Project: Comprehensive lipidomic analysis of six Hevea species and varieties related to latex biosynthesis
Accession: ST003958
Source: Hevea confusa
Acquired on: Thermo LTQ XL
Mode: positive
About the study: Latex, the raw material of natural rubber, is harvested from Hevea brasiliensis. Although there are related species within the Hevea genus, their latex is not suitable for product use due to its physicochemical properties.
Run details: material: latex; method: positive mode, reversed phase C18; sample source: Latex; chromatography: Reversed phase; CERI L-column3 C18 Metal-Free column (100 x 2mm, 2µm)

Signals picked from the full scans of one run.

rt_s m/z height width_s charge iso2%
1388 728.6 8.3e3 16 - -
1388 1004.3 7.9e3 139 - -
1388 1078.8 6.4e3 16 - -
1388 1080.3 3.7e3 81 - -
1388 487.3 3.6e3 118 - -
1388 203.2 2.6e3 20 - -
1392 884.3 7.7e3 114 - -
1392 789.2 4.5e3 24 - -
1392 737.2 4.0e3 122 - -
1406 223.1 1.1e4 28 - -
1406 646.8 1.0e4 12 - -
1408 1146.6 1.0e4 28 - -
1412 808.2 9.9e3 56 - -
1416 690.6 1.0e4 16 - -
1420 723.6 8.7e3 24 - -
1420 882.7 7.8e3 20 - -
1420 781.7 6.4e3 24 - -
1427 281.1 6.5e3 12 - -
1431 429.1 1.1e4 104 - -
1431 1198.9 9.7e3 12 - -
1431 1203.8 7.8e3 16 1 -
1435 716.6 8.6e3 16 - -
1435 1057.8 8.2e3 28 - -
1435 503.1 6.3e3 89 - -
1435 775.6 5.5e3 16 - -
1435 532.4 3.6e3 41 - -
1435 793.2 3.4e3 24 - -
1439 759.6 8.2e3 24 1 -
1439 760.6 5.4e3 16 - -
1439 737.2 4.0e3 37 - -
1439 327.2 3.3e3 24 - -
1447 341.3 1.0e4 12 - -
1447 281.1 4.8e3 37 - -
1451 696.7 4.4e3 16 - -
1456 1028.8 6.0e3 16 - -
1456 687.2 4.3e3 28 - -
1456 221.1 3.5e3 24 - -
1460 927.2 5.9e3 53 1 -
1460 519.2 5.4e3 77 - -
1460 813.2 5.2e3 24 - -
